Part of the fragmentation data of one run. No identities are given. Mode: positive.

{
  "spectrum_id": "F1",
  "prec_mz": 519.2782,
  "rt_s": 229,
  "peak_list": [[87.0436, 27], [89.0611, 59], [117.0921, 21], [124.0828, 20], [131.0682, 19], [133.0866, 104], [144.0751, 19], [166.0947, 32], [177.1141, 40], [188.1021, 35], [199.1231, 42], [232.1360, 15], [254.1519, 23], [519.2770, 999]]
}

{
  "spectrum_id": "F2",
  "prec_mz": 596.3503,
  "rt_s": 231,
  "peak_list": [[166.0861, 40], [211.1228, 60], [285.1598, 145], [343.1657, 422], [344.1725, 779], [345.1772, 404], [346.1838, 54], [468.2468, 103], [469.2567, 118], [470.2651, 262], [471.2667, 61], [593.3321, 999], [594.3365, 439], [596.3507, 188]]
}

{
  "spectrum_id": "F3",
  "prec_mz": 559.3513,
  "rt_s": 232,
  "peak_list": [[89.0588, 69], [133.0875, 156], [177.1114, 77], [215.1283, 999], [216.1297, 120], [259.1524, 148], [303.1826, 124], [523.3092, 126], [524.3177, 63], [541.3217, 225], [542.3239, 57], [557.3109, 84], [557.6530, 72], [559.3451, 144]]
}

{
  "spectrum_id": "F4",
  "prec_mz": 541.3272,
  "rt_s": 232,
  "peak_list": [[80.0550, 122], [89.0589, 478], [124.0792, 188], [133.0849, 599], [146.0955, 128], [166.0945, 122], [177.1141, 541], [197.1174, 132], [199.1272, 189], [215.1287, 999], [219.1193, 114], [221.1381, 140], [303.1750, 142], [523.3066, 302]]
}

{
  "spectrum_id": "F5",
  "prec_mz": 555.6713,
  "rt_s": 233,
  "peak_list": [[89.0604, 731], [124.0815, 271], [133.0860, 999], [155.1003, 205], [166.0878, 155], [177.1116, 446], [188.1040, 297], [199.1219, 135], [210.1158, 223], [215.1289, 649], [216.1332, 151], [221.1372, 329], [232.1243, 185], [243.1524, 216]]
}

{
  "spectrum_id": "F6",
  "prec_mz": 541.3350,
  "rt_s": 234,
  "peak_list": [[87.0468, 281], [89.0595, 837], [133.0851, 999], [144.0796, 156], [146.0937, 235], [177.1132, 309], [215.1290, 409], [216.1352, 144], [221.1388, 232], [246.9870, 174], [353.2329, 137], [384.2603, 165], [395.0764, 131], [523.2985, 153]]
}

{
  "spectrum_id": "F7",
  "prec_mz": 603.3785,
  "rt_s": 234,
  "peak_list": [[89.0594, 93], [125.0979, 42], [133.0853, 84], [197.1159, 73], [215.1279, 999], [216.1310, 126], [259.1550, 204], [303.1788, 117], [347.2075, 66], [567.3394, 107], [568.3435, 40], [585.3510, 111], [586.3466, 54], [603.3769, 146]]
}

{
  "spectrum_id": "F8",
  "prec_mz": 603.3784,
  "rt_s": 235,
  "peak_list": [[89.0602, 155], [125.0971, 58], [133.0844, 99], [215.1270, 999], [216.1305, 171], [259.1561, 170], [303.1842, 69], [347.2026, 76], [567.3342, 181], [585.3504, 89], [586.3532, 73], [600.0291, 56], [601.3430, 92], [603.3743, 184]]
}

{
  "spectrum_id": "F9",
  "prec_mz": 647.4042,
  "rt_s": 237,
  "peak_list": [[89.0590, 126], [133.0869, 126], [197.1209, 37], [215.1282, 999], [216.1292, 151], [259.1542, 193], [303.1805, 122], [304.1896, 35], [347.2079, 68], [611.3593, 103], [629.3832, 112], [630.3792, 39], [644.0114, 43], [647.4032, 344]]
}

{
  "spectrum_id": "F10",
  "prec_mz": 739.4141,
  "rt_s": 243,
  "peak_list": [[124.0816, 121], [133.0847, 85], [164.1190, 81], [172.0931, 73], [177.1096, 107], [180.1019, 107], [217.1357, 103], [292.1507, 81], [387.2227, 79], [430.2414, 73], [503.2215, 73], [507.1899, 73], [737.3771, 123], [739.4096, 999]]
}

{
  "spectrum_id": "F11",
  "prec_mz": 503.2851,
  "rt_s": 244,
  "peak_list": [[80.0558, 64], [89.0604, 59], [134.0896, 54], [136.1169, 45], [155.0906, 44], [177.1141, 82], [199.1295, 96], [201.1405, 57], [267.1151, 45], [355.0892, 43], [423.2998, 43], [487.3127, 42], [495.0802, 44], [503.2837, 999]]
}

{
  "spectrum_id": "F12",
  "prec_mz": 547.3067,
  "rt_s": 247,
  "peak_list": [[80.0539, 44], [89.0599, 98], [105.0554, 32], [124.0808, 37], [133.0870, 108], [177.1118, 78], [199.1338, 32], [215.1057, 26], [221.1315, 30], [248.1090, 33], [265.1628, 34], [299.1836, 26], [509.3349, 30], [547.3090, 999]]
}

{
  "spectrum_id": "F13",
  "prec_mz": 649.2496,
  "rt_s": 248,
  "peak_list": [[133.0866, 70], [166.0910, 57], [175.0957, 56], [200.0946, 63], [269.1068, 94], [273.1201, 71], [299.1386, 56], [301.1529, 66], [345.1435, 999], [346.1523, 111], [347.1444, 74], [377.1035, 56], [616.9133, 59], [649.2530, 470]]
}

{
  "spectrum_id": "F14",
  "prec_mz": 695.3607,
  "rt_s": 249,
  "peak_list": [[166.0857, 79], [208.0967, 238], [246.9836, 185], [252.1258, 285], [280.1185, 999], [281.1247, 326], [301.1585, 159], [343.1635, 238], [377.2137, 112], [403.1816, 116], [405.2067, 289], [427.1872, 125], [428.1881, 102], [695.3690, 96]]
}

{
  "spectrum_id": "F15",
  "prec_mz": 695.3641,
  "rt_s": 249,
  "peak_list": [[208.0956, 136], [246.9804, 67], [252.1238, 150], [280.1172, 999], [281.1230, 179], [301.1555, 105], [343.1656, 198], [344.1667, 60], [387.1991, 101], [405.2055, 266], [407.2177, 122], [428.1823, 48], [570.2766, 76], [591.3237, 51]]
}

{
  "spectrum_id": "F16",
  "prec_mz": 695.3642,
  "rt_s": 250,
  "peak_list": [[162.0968, 46], [208.0958, 133], [252.1252, 191], [263.1152, 52], [264.1230, 53], [280.1189, 999], [281.1227, 173], [282.1307, 118], [343.1679, 241], [345.1737, 44], [387.1893, 51], [405.2001, 134], [406.2081, 54], [407.2204, 154]]
}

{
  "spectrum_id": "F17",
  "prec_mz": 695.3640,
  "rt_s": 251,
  "peak_list": [[208.0948, 134], [252.1231, 165], [264.1218, 47], [280.1188, 999], [281.1213, 176], [282.1272, 53], [301.1559, 78], [343.1659, 198], [377.2106, 47], [387.1924, 71], [405.2042, 302], [406.2049, 100], [407.2200, 160], [427.1840, 50]]
}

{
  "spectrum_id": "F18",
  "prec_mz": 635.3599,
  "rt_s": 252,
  "peak_list": [[89.0590, 75], [120.0819, 43], [133.0853, 41], [199.1318, 115], [222.1103, 35], [241.1533, 42], [307.1611, 35], [383.1633, 49], [385.1801, 50], [387.1908, 58], [463.2599, 40], [578.6328, 38], [633.3251, 35], [635.3572, 999]]
}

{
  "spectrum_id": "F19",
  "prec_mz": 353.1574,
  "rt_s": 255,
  "peak_list": [[173.0866, 53], [193.1329, 96], [193.9920, 57], [204.1400, 52], [211.1396, 127], [225.1208, 62], [233.1160, 109], [267.1577, 59], [291.1260, 53], [293.1402, 102], [295.1653, 86], [299.1194, 76], [331.1325, 55], [353.1572, 999]]
}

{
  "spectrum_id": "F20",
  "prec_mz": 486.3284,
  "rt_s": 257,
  "peak_list": [[89.0607, 73], [97.0676, 41], [133.0873, 145], [136.0464, 39], [143.1068, 999], [144.1117, 154], [177.1122, 127], [203.1787, 49], [223.8834, 40], [265.1569, 41], [275.1117, 48], [301.1581, 48], [469.2981, 293], [486.3347, 333]]
}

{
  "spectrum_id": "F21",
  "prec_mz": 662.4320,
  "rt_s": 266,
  "peak_list": [[89.0619, 213], [133.0867, 253], [143.1062, 999], [144.1025, 80], [169.0199, 95], [175.0967, 88], [177.1083, 97], [195.1419, 107], [204.1070, 80], [301.1556, 122], [551.1987, 116], [645.4158, 213], [659.1965, 82], [662.4276, 625]]
}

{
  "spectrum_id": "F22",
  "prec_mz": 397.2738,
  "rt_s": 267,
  "peak_list": [[107.0488, 216], [187.1538, 85], [197.9970, 87], [217.2016, 79], [229.1313, 194], [237.1181, 96], [289.1540, 510], [290.1441, 100], [339.2727, 111], [357.3123, 90], [377.2763, 83], [395.1961, 263], [395.2907, 145], [397.2711, 999]]
}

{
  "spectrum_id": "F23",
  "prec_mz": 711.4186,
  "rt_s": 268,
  "peak_list": [[81.0720, 76], [121.0960, 79], [129.0701, 98], [134.0902, 112], [144.1216, 95], [164.9839, 79], [301.1591, 172], [365.6523, 93], [404.2310, 91], [409.1859, 102], [429.1163, 83], [621.2163, 93], [709.3679, 155], [711.4171, 999]]
}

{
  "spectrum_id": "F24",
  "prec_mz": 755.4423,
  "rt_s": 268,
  "peak_list": [[143.1062, 81], [144.1063, 76], [259.1567, 54], [268.1296, 56], [268.2567, 65], [302.1617, 101], [343.1614, 98], [463.1492, 62], [565.2753, 62], [597.8269, 57], [707.3881, 73], [753.3939, 63], [753.4464, 79], [755.4407, 999]]
}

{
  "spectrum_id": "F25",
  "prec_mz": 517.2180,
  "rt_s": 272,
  "peak_list": [[142.9391, 999], [202.0964, 119], [272.1864, 106], [293.2453, 147], [340.1484, 109], [356.1094, 109], [417.3303, 126], [438.2608, 106], [463.3123, 109], [475.1571, 181], [479.7890, 106], [488.8231, 106], [515.2959, 157], [517.2189, 791]]
}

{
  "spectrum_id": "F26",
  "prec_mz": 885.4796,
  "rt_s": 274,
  "peak_list": [[159.0819, 30], [188.1164, 36], [229.0852, 29], [293.1524, 29], [297.1473, 31], [379.2517, 26], [389.2101, 96], [390.2112, 46], [407.2203, 146], [425.2312, 120], [426.2311, 43], [443.2435, 999], [444.2455, 231], [445.2563, 53]]
}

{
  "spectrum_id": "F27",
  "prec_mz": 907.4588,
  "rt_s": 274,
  "peak_list": [[223.1213, 24], [380.2415, 31], [407.2238, 36], [443.2465, 130], [444.2514, 130], [445.2509, 41], [461.3177, 67], [462.3210, 26], [465.2245, 999], [466.2281, 206], [469.1433, 23], [483.2312, 184], [484.2410, 66], [907.4587, 131]]
}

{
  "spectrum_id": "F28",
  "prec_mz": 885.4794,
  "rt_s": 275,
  "peak_list": [[185.0960, 26], [227.1045, 25], [229.0878, 23], [287.1433, 25], [293.1644, 29], [313.1716, 26], [379.2121, 25], [389.2117, 91], [407.2214, 128], [408.2303, 26], [425.2302, 61], [443.2430, 999], [444.2466, 271], [445.2513, 40]]
}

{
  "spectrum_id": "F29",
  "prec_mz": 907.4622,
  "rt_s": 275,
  "peak_list": [[390.2170, 42], [408.2207, 45], [443.2435, 234], [444.2409, 75], [444.2660, 84], [445.2514, 49], [461.3200, 147], [462.3309, 107], [465.2223, 999], [466.2263, 208], [483.2391, 340], [484.2338, 80], [507.2331, 44], [907.4549, 206]]
}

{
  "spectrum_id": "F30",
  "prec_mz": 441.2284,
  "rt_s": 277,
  "peak_list": [[95.0497, 257], [194.1066, 203], [195.1162, 289], [237.1279, 193], [245.1136, 203], [305.1576, 266], [319.1436, 193], [361.2166, 342], [379.1716, 314], [407.2258, 444], [423.2117, 193], [425.2313, 346], [439.1934, 999], [441.2310, 701]]
}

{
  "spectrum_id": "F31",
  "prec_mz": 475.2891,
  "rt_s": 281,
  "peak_list": [[183.1040, 67], [199.1485, 80], [201.1651, 74], [288.8317, 80], [297.1082, 78], [349.0652, 69], [376.8655, 105], [389.1006, 76], [401.1753, 67], [401.3109, 65], [421.1437, 86], [429.2863, 109], [473.2730, 172], [475.2888, 999]]
}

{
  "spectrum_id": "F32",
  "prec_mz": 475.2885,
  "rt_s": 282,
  "peak_list": [[111.0842, 104], [133.1031, 114], [143.0725, 111], [191.1079, 104], [238.1500, 111], [283.1459, 156], [291.0544, 131], [331.1673, 111], [335.1153, 118], [356.2267, 107], [381.1870, 128], [429.2829, 128], [472.2628, 156], [475.2882, 999]]
}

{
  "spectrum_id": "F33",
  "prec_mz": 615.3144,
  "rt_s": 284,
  "peak_list": [[144.0742, 111], [146.0593, 180], [166.0867, 138], [180.1023, 148], [202.0826, 485], [203.0847, 92], [227.1619, 90], [313.1515, 999], [314.1702, 98], [325.1485, 307], [326.1509, 165], [347.1254, 94], [490.2323, 188], [615.3083, 779]]
}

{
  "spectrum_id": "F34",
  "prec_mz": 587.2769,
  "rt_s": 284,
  "peak_list": [[95.0854, 194], [121.1036, 157], [180.0782, 169], [180.1027, 202], [199.1262, 219], [225.1847, 297], [296.6982, 157], [299.1397, 999], [464.1647, 157], [504.7530, 169], [584.2050, 186], [584.2431, 244], [584.7950, 165], [585.3270, 198]]
}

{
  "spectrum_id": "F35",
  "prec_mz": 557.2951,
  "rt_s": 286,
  "peak_list": [[86.1023, 125], [109.0989, 70], [131.0724, 105], [133.0909, 156], [175.1313, 81], [233.1777, 75], [254.1500, 116], [277.0919, 149], [286.1077, 72], [435.1901, 92], [510.0674, 75], [541.3887, 92], [555.2639, 101], [557.2934, 999]]
}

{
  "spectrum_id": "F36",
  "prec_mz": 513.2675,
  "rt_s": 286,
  "peak_list": [[87.0455, 111], [89.0599, 98], [133.0854, 95], [209.1617, 108], [241.1724, 115], [274.1614, 95], [377.1884, 121], [401.3266, 108], [415.1502, 124], [450.7570, 105], [463.2993, 111], [473.1209, 108], [511.2484, 160], [513.2715, 999]]
}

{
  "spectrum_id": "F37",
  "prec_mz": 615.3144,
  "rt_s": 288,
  "peak_list": [[89.0583, 98], [146.0581, 106], [159.1191, 101], [190.0795, 103], [202.0860, 807], [203.0859, 142], [313.1517, 904], [314.1555, 295], [315.1640, 118], [325.1514, 681], [490.2331, 156], [612.2822, 100], [613.2480, 112], [615.3116, 999]]
}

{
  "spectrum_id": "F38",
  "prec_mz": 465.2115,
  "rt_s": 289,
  "peak_list": [[116.0701, 80], [137.0994, 87], [169.1174, 87], [185.1282, 112], [189.1613, 91], [197.1239, 89], [245.0963, 91], [292.2069, 110], [300.8835, 98], [345.1737, 87], [347.1835, 87], [387.2015, 94], [405.1955, 91], [465.2062, 999]]
}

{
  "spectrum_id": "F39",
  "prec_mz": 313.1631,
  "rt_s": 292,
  "peak_list": [[97.1020, 61], [133.0382, 59], [146.9765, 52], [149.1220, 50], [153.0525, 115], [189.1071, 54], [194.1280, 72], [209.1160, 146], [209.1602, 48], [237.0973, 54], [251.1145, 50], [277.1227, 59], [311.1824, 68], [313.1627, 999]]
}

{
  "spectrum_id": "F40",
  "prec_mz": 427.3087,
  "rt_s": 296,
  "peak_list": [[133.0856, 23], [171.1380, 999], [172.1430, 120], [409.2774, 91], [410.2875, 37], [427.3115, 21]]
}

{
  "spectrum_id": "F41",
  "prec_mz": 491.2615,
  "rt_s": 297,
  "peak_list": [[133.0926, 45], [148.9742, 49], [151.0863, 40], [332.3009, 37], [350.1594, 42], [357.2029, 55], [401.2115, 42], [408.4000, 42], [409.1805, 46], [445.2496, 44], [472.3439, 46], [489.2680, 999], [489.3610, 40], [491.2656, 782]]
}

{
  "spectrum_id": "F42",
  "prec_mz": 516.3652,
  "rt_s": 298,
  "peak_list": [[89.0599, 34], [133.0860, 37], [171.1382, 999], [172.1417, 101], [177.1120, 21], [497.3325, 165], [498.3338, 38], [514.3589, 196]]
}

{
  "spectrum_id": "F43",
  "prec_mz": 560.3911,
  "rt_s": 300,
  "peak_list": [[89.0598, 48], [133.0865, 48], [171.1383, 999], [172.1419, 109], [177.1121, 34], [303.2152, 21], [541.3587, 260], [542.3623, 67], [558.3856, 489], [560.3925, 24]]
}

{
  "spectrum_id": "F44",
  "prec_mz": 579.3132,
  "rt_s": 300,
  "peak_list": [[106.8525, 46], [127.1112, 48], [133.0864, 38], [268.1475, 35], [312.1662, 48], [349.1829, 41], [407.1899, 45], [409.1820, 50], [483.2969, 43], [485.3038, 47], [539.2875, 45], [576.3365, 65], [577.3175, 623], [579.3142, 999]]
}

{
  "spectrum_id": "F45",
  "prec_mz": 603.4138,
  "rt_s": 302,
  "peak_list": [[89.0596, 30], [133.0858, 37], [171.1379, 999], [172.1417, 117], [177.1122, 31], [585.3842, 151], [586.3903, 37], [603.4131, 136]]
}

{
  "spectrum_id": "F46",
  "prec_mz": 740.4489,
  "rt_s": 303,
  "peak_list": [[171.1380, 28], [172.1417, 29], [595.3282, 46], [596.3406, 14], [737.4896, 14], [740.4480, 999]]
}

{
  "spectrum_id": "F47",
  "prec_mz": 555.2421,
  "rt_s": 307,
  "peak_list": [[145.1027, 79], [171.1363, 228], [173.1333, 226], [373.1992, 116], [412.1823, 65], [433.2213, 151], [435.1946, 123], [493.2391, 214], [494.2430, 91], [495.2238, 147], [496.2211, 67], [553.1708, 62], [553.2617, 999], [555.2487, 893]]
}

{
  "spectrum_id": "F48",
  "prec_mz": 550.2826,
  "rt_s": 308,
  "peak_list": [[81.0705, 190], [131.0838, 184], [145.1061, 245], [173.1319, 999], [213.1654, 165], [231.1763, 352], [233.1557, 328], [351.2183, 322], [433.2118, 169], [471.2648, 251], [473.2510, 346], [475.2569, 196], [493.2377, 493], [547.3476, 313]]
}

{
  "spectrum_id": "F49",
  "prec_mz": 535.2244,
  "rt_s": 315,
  "peak_list": [[201.8509, 70], [386.2522, 58], [387.1449, 114], [405.1630, 376], [423.1730, 95], [424.1731, 81], [441.3644, 61], [443.1740, 184], [461.1883, 999], [462.1988, 246], [463.1776, 82], [479.1946, 242], [484.2155, 95], [532.3521, 70]]
}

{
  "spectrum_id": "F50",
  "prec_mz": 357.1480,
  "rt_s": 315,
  "peak_list": [[121.0799, 88], [158.1102, 78], [164.9854, 85], [177.1673, 94], [204.1231, 91], [228.1156, 94], [296.7024, 104], [323.2117, 94], [326.0742, 94], [333.2025, 81], [335.6802, 114], [338.1945, 120], [355.2750, 94], [357.1443, 999]]
}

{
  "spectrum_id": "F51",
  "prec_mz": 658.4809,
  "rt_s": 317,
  "peak_list": [[91.0552, 118], [117.0918, 999], [175.1324, 570], [199.1463, 112], [233.1755, 602], [234.1763, 159], [291.2089, 197], [335.1608, 118], [343.1273, 135], [349.2628, 197], [468.8190, 109], [602.0576, 109], [655.3143, 153], [658.4768, 123]]
}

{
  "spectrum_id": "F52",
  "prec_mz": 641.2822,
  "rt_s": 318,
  "peak_list": [[128.0648, 111], [199.1491, 188], [257.1866, 220], [377.2449, 128], [399.2148, 196], [459.2411, 147], [519.2575, 162], [521.2285, 179], [579.2773, 143], [580.2820, 103], [581.2645, 301], [639.1187, 143], [639.2993, 999], [641.2829, 809]]
}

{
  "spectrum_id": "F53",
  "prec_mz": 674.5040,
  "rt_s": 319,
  "peak_list": [[91.0582, 259], [117.0924, 740], [131.0716, 391], [150.1381, 230], [165.0866, 363], [212.1311, 230], [276.1195, 280], [291.2152, 482], [357.1474, 412], [482.2797, 230], [505.3338, 238], [610.0746, 272], [657.4689, 524], [674.5136, 999]]
}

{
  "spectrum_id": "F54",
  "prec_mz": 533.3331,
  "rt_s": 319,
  "peak_list": [[195.1392, 169], [369.1400, 129], [387.1505, 265], [405.1649, 704], [417.2194, 192], [423.1777, 169], [443.1755, 208], [444.1633, 139], [461.1867, 956], [462.1966, 238], [479.2072, 556], [504.3616, 142], [531.3607, 195], [533.3263, 999]]
}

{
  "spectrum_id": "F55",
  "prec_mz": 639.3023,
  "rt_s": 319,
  "peak_list": [[145.0689, 93], [175.1508, 93], [183.1156, 128], [199.1501, 434], [257.1900, 119], [330.2066, 106], [399.2046, 102], [534.0644, 124], [579.2746, 419], [580.2790, 113], [581.2656, 130], [636.4222, 113], [637.2809, 141], [639.2993, 999]]
}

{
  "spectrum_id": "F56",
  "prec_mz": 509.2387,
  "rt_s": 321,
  "peak_list": [[79.0566, 83], [114.0634, 101], [145.0504, 83], [159.0807, 86], [160.1173, 101], [239.1347, 99], [245.0509, 120], [263.1811, 117], [286.1591, 99], [316.2030, 99], [337.2743, 114], [430.2556, 96], [449.2097, 224], [509.2396, 999]]
}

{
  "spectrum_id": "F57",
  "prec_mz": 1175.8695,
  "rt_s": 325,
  "peak_list": [[339.2664, 51], [355.2600, 34], [357.2790, 999], [358.2821, 230], [359.2835, 34], [373.2729, 30], [375.2886, 128], [376.2899, 27], [783.5762, 50], [784.5750, 26], [785.5911, 337], [786.5980, 148], [787.5971, 53]]
}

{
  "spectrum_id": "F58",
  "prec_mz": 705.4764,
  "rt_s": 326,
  "peak_list": [[147.1175, 57], [215.1776, 70], [261.1817, 54], [321.2589, 45], [337.2526, 130], [338.2565, 66], [339.2726, 45], [355.2628, 334], [356.2680, 98], [357.2793, 999], [358.2841, 213], [373.2745, 350], [374.2815, 87], [375.2885, 72]]
}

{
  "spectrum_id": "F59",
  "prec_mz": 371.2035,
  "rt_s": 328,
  "peak_list": [[147.1190, 152], [159.1180, 73], [178.1242, 129], [199.1561, 81], [209.1174, 81], [213.1622, 76], [239.1687, 79], [251.1953, 76], [306.1349, 76], [313.2581, 76], [341.1545, 76], [353.4020, 84], [355.2557, 163], [371.2066, 999]]
}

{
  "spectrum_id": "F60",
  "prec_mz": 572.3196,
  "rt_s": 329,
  "peak_list": [[122.0576, 245], [140.0718, 233], [158.0787, 546], [176.0932, 490], [299.2588, 999], [300.2585, 230], [313.2758, 326], [500.2802, 118], [518.2855, 644], [519.2851, 135], [554.3131, 160], [569.3278, 189], [570.3301, 135], [572.3222, 499]]
}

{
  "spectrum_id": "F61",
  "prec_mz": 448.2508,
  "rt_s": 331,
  "peak_list": [[95.0862, 90], [131.0237, 108], [132.0117, 110], [189.0328, 101], [189.0715, 90], [388.2299, 131], [404.6609, 92], [405.1696, 113], [419.1855, 186], [420.1905, 96], [426.1489, 181], [442.1898, 85], [446.2652, 103], [448.2491, 999]]
}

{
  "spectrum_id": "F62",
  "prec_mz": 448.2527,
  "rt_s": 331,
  "peak_list": [[79.0567, 141], [95.0842, 86], [132.0082, 136], [145.1044, 86], [146.0307, 62], [173.1266, 85], [192.0362, 86], [249.1878, 69], [251.2032, 86], [259.9917, 65], [383.1534, 86], [401.1621, 118], [419.1802, 187], [448.2513, 999]]
}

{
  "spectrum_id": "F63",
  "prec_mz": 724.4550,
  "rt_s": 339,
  "peak_list": [[199.1678, 17], [551.3023, 21], [552.3045, 19], [724.4547, 999]]
}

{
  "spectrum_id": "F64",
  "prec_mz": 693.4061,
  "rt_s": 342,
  "peak_list": [[147.1161, 25], [199.1738, 39], [281.2227, 28], [305.1833, 39], [313.2737, 30], [319.1353, 43], [371.1619, 63], [574.9992, 28], [581.2926, 30], [635.3914, 78], [690.4411, 79], [690.8583, 28], [691.4604, 115], [693.4053, 999]]
}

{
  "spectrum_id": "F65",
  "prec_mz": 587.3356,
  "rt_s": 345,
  "peak_list": [[122.0607, 116], [140.0713, 181], [158.0813, 653], [176.0926, 307], [220.0365, 95], [294.0740, 142], [313.2728, 999], [314.2780, 236], [514.2902, 152], [532.2991, 665], [533.3076, 167], [534.3150, 113], [551.3214, 84], [587.3421, 206]]
}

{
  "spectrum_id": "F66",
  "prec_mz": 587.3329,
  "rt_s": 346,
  "peak_list": [[122.0607, 122], [140.0707, 185], [158.0820, 546], [176.0926, 378], [227.1780, 92], [294.0759, 147], [313.2745, 999], [314.2814, 152], [514.2925, 220], [532.3024, 763], [533.3065, 240], [550.3164, 129], [568.3309, 147], [587.3372, 250]]
}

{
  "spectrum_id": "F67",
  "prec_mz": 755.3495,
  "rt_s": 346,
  "peak_list": [[117.0720, 87], [169.0997, 84], [174.1398, 107], [313.2147, 103], [574.3001, 84], [633.3196, 90], [635.3110, 258], [693.3472, 318], [694.3484, 103], [695.3248, 331], [696.3192, 123], [752.3902, 86], [753.3660, 862], [755.3493, 999]]
}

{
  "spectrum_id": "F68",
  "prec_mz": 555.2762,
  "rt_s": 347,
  "peak_list": [[121.1051, 70], [133.0880, 133], [171.1385, 67], [177.0199, 72], [177.1292, 123], [199.1275, 82], [359.1993, 61], [379.1640, 75], [435.2301, 121], [473.1675, 116], [491.1686, 110], [495.2535, 89], [497.2675, 61], [555.2786, 999]]
}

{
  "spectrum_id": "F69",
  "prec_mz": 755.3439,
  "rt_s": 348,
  "peak_list": [[171.1192, 117], [185.1341, 91], [250.1409, 107], [253.1964, 101], [371.1642, 121], [515.2638, 115], [633.3133, 210], [635.3073, 170], [693.3434, 200], [695.3304, 270], [696.3314, 119], [753.3680, 999], [753.4948, 149], [755.3524, 864]]
}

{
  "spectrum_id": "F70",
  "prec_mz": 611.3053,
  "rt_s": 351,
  "peak_list": [[89.0589, 185], [173.1317, 146], [221.1395, 129], [429.2661, 142], [431.2390, 290], [489.2898, 161], [491.2596, 166], [549.2984, 135], [549.3300, 150], [551.2906, 380], [608.3780, 321], [608.8769, 312], [609.3212, 347], [611.3111, 999]]
}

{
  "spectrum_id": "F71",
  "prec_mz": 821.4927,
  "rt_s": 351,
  "peak_list": [[145.1002, 82], [172.1414, 76], [251.1840, 78], [279.2002, 69], [433.1949, 60], [437.2080, 67], [477.2171, 75], [654.8336, 72], [723.3374, 69], [767.1004, 66], [801.3618, 88], [819.4951, 88], [819.5701, 96], [821.4874, 999]]
}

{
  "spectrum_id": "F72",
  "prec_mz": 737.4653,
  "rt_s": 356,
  "peak_list": [[81.0335, 56], [89.0605, 71], [213.1834, 71], [278.1461, 55], [394.7330, 76], [439.2300, 78], [551.3141, 57], [602.2972, 61], [621.3729, 60], [733.4706, 277], [733.5583, 63], [734.4709, 244], [735.4907, 123], [737.4661, 999]]
}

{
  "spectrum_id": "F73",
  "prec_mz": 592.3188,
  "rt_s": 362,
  "peak_list": [[124.0778, 31], [180.1028, 351], [214.1454, 32], [273.1611, 51], [299.1397, 91], [301.1548, 999], [302.1559, 205], [303.1706, 328], [304.1728, 50], [305.1897, 31], [466.2313, 131], [467.2349, 36], [589.3649, 31], [592.3216, 46]]
}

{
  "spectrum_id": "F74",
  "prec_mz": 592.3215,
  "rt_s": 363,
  "peak_list": [[180.1028, 337], [181.1043, 27], [214.1450, 24], [273.1577, 72], [299.1394, 89], [301.1546, 999], [302.1576, 198], [303.1688, 233], [304.1725, 62], [466.2363, 126], [467.2369, 31], [573.3580, 27], [589.3640, 31], [592.3195, 92]]
}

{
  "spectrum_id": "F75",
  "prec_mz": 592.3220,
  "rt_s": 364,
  "peak_list": [[124.0751, 34], [133.0882, 42], [180.1013, 290], [273.1595, 93], [299.1376, 57], [301.1559, 999], [302.1592, 254], [303.1691, 230], [304.1739, 55], [305.1876, 36], [466.2404, 85], [573.3633, 32], [589.3672, 29], [592.3231, 61]]
}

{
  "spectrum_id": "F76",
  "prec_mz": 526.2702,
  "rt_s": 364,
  "peak_list": [[89.0606, 143], [119.0849, 189], [133.0999, 247], [147.1174, 310], [203.1796, 999], [204.1803, 204], [345.2050, 237], [403.2523, 98], [405.2226, 382], [465.2444, 854], [466.2534, 193], [505.1917, 110], [524.2787, 159], [526.2693, 770]]
}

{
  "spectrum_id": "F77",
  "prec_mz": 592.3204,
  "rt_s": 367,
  "peak_list": [[89.0600, 33], [133.0856, 40], [180.1022, 232], [181.1053, 28], [214.1455, 26], [241.1352, 28], [273.1586, 73], [299.1383, 40], [301.1553, 999], [302.1590, 217], [303.1689, 276], [304.1728, 54], [466.2346, 98], [592.3198, 76]]
}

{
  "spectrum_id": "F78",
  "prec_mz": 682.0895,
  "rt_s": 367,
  "peak_list": [[87.0435, 333], [89.0607, 679], [102.0691, 355], [133.0841, 999], [144.0780, 350], [177.1119, 733], [247.2078, 301], [254.1455, 291], [291.2290, 400], [678.4174, 266], [679.4272, 462], [680.1037, 519], [680.4405, 557], [682.0854, 860]]
}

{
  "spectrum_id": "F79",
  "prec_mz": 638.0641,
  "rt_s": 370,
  "peak_list": [[85.1026, 404], [89.0605, 882], [124.0811, 319], [133.0851, 999], [177.1120, 569], [188.1036, 263], [227.2014, 280], [247.2068, 384], [291.2309, 341], [451.2294, 269], [495.2549, 301], [636.0753, 351], [636.4118, 465], [638.0558, 795]]
}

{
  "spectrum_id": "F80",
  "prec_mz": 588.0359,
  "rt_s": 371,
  "peak_list": [[89.0603, 592], [121.0643, 223], [133.0866, 825], [155.0995, 195], [177.1118, 484], [180.1017, 364], [199.1260, 254], [221.1405, 191], [227.2021, 172], [247.2059, 202], [291.2303, 171], [301.1543, 999], [303.1696, 326], [585.3521, 215]]
}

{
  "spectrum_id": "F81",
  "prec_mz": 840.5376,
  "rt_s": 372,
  "peak_list": [[133.0865, 14], [227.2000, 36], [228.2042, 25], [639.3547, 28], [836.5859, 19], [837.5042, 70], [838.0029, 46], [838.5052, 32], [840.5380, 999]]
}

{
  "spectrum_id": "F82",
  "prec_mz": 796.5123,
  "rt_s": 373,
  "peak_list": [[227.2013, 30], [228.2034, 20], [595.3314, 30], [792.5554, 17], [793.4742, 31], [793.9778, 28], [796.5117, 999]]
}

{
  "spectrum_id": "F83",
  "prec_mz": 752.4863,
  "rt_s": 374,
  "peak_list": [[227.2013, 21], [551.3034, 35], [749.4498, 19], [749.9534, 15], [752.4855, 999]]
}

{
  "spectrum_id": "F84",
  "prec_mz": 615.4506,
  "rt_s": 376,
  "peak_list": [[89.0601, 46], [133.0860, 53], [227.2009, 999], [228.2043, 155], [597.4213, 96], [598.4236, 34], [615.4512, 101]]
}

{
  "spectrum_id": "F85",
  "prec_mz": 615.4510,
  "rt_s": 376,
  "peak_list": [[89.0601, 44], [133.0855, 49], [177.1122, 29], [227.2009, 999], [228.2045, 157], [597.4208, 165], [598.4235, 50], [615.4509, 165]]
}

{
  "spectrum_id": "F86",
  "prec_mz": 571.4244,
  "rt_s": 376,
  "peak_list": [[89.0603, 42], [133.0864, 42], [227.2010, 999], [228.2043, 159], [553.3950, 139], [554.3979, 37], [571.4254, 79]]
}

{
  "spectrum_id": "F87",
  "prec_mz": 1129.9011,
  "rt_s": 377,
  "peak_list": [[149.1325, 38], [195.1382, 62], [209.1533, 43], [249.1857, 45], [263.2010, 49], [323.2743, 57], [341.2850, 117], [359.2950, 999], [360.2984, 277], [361.3016, 37], [735.5931, 63], [753.6025, 310], [754.6068, 161], [755.6063, 37]]
}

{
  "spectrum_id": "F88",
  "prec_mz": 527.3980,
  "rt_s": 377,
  "peak_list": [[89.0604, 30], [133.0859, 35], [227.2010, 999], [228.2044, 154], [509.3695, 139], [510.3719, 45], [527.3992, 47]]
}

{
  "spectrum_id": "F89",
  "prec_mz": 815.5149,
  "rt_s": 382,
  "peak_list": [[89.0609, 27], [242.2860, 18], [247.2099, 18], [567.3126, 17], [729.4026, 20], [811.3961, 23], [811.4543, 23], [811.5704, 30], [812.0014, 22], [812.4284, 25], [812.5164, 19], [812.5620, 39], [813.4786, 25], [815.5137, 999]]
}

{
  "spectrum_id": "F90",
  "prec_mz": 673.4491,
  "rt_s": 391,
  "peak_list": [[121.0568, 34], [133.0858, 117], [177.1132, 69], [214.1816, 36], [296.1458, 35], [309.2784, 62], [355.2199, 38], [407.2062, 34], [597.3646, 40], [670.3575, 40], [670.4044, 34], [670.5062, 67], [671.4413, 124], [673.4478, 999]]
}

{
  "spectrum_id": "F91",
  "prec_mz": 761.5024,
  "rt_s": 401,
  "peak_list": [[89.0594, 37], [133.0854, 27], [177.1136, 19], [255.2285, 17], [308.2662, 22], [383.2943, 20], [463.2516, 25], [645.3659, 22], [705.3718, 17], [757.5540, 26], [758.5525, 30], [759.4963, 15], [759.5645, 23], [761.5013, 999]]
}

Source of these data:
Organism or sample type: Homo sapiens
Instrument: maXis impact HD
Sample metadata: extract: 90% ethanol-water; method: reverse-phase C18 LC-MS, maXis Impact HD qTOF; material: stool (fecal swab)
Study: American Gut Phase 1 - Metabolomics
